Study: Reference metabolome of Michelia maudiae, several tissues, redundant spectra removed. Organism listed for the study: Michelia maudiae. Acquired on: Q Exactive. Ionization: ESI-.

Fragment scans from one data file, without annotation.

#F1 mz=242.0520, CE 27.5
mz_values = { 214.073, 198.077, 196.061, 170.082, 140.071, 136.076, 134.061, 125.060, 124.076, 112.076, 112.040, 110.060, 107.049, 100.039, 87.008, 82.029, 78.958, 61.987 };
intensity_values = { 13, 31, 20, 8, 23, 15, 5, 5, 5, 52, 17, 6, 20, 5, 13, 16, 11, 100 };

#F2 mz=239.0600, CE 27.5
mz_values = { 224.029, 223.028, 206.997, 179.056, 161.045, 149.009, 93.000, 91.021, 87.008, 74.990, 59.013 };
intensity_values = { 13, 100, 3, 11, 3, 4, 6, 10, 2, 9, 16 };

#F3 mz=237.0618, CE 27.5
mz_values = { 237.062, 205.036, 161.045, 129.019, 111.008, 99.044, 99.007, 88.011, 87.008, 85.028, 84.021, 83.013, 75.008, 72.992, 71.013, 70.101, 59.013, 57.033 };
intensity_values = { 8, 8, 3, 22, 4, 14, 3, 3, 100, 25, 24, 8, 5, 8, 10, 4, 5, 5 };

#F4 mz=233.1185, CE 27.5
mz_values = { 233.119, 173.045, 163.040, 162.032, 146.032, 145.029, 134.037, 133.029, 123.044, 121.029, 119.049, 118.043, 117.034, 93.034, 59.013 };
intensity_values = { 100, 3, 10, 4, 3, 52, 1, 3, 4, 11, 21, 2, 25, 2, 9 };

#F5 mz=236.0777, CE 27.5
mz_values = { 205.035, 161.045, 129.019, 113.024, 111.008, 101.023, 99.044, 89.023, 87.008, 85.028, 84.021, 83.013, 75.008, 73.028, 72.992, 71.013, 61.987, 59.013 };
intensity_values = { 26, 6, 9, 9, 11, 11, 66, 9, 13, 21, 100, 8, 11, 9, 22, 28, 34, 22 };

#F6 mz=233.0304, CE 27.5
mz_values = { 173.045, 132.996, 129.019, 111.045, 111.008, 99.008, 93.034, 87.008, 85.028, 83.013, 73.029, 71.013, 67.018, 59.013, 57.033 };
intensity_values = { 24, 2, 14, 2, 10, 10, 16, 3, 5, 4, 3, 18, 5, 100, 5 };

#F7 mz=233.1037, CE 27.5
mz_values = { 233.104, 218.073, 217.072, 173.045, 161.063, 150.009, 149.009, 136.973, 134.993, 93.034, 93.000, 74.990, 59.013 };
intensity_values = { 100, 10, 89, 9, 4, 5, 58, 2, 6, 9, 3, 6, 38 };

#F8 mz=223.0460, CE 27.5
mz_values = { 223.046, 205.035, 161.045, 143.034, 129.019, 115.003, 111.008, 99.044, 89.023, 87.008, 85.028, 84.021, 83.013, 75.008, 72.992, 71.013, 59.013, 57.033 };
intensity_values = { 98, 69, 52, 12, 26, 17, 31, 64, 14, 26, 86, 100, 12, 27, 36, 51, 39, 16 };

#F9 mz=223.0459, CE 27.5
mz_values = { 223.046, 205.035, 161.045, 147.029, 129.019, 115.003, 111.008, 101.024, 99.044, 87.008, 85.028, 84.021, 83.013, 75.008, 72.992, 71.013, 59.013, 57.033 };
intensity_values = { 65, 47, 23, 9, 20, 8, 35, 10, 33, 22, 100, 49, 11, 17, 20, 37, 20, 18 };

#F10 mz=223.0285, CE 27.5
mz_values = { 223.028, 208.038, 206.997, 195.139, 193.014, 166.063, 165.019, 151.039, 150.009, 149.009, 141.017, 93.000, 75.961, 74.990, 71.013, 61.987, 59.966, 59.013 };
intensity_values = { 100, 2, 5, 2, 2, 2, 1, 1, 1, 11, 1, 10, 1, 13, 1, 2, 1, 6 };

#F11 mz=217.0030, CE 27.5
mz_values = { 217.003, 174.992, 132.981, 59.013 };
intensity_values = { 31, 28, 3, 100 };

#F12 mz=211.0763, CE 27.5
mz_values = { 211.076, 209.060, 183.081, 182.074, 169.065, 123.044, 93.034 };
intensity_values = { 100, 2, 1, 1, 1, 1, 2 };
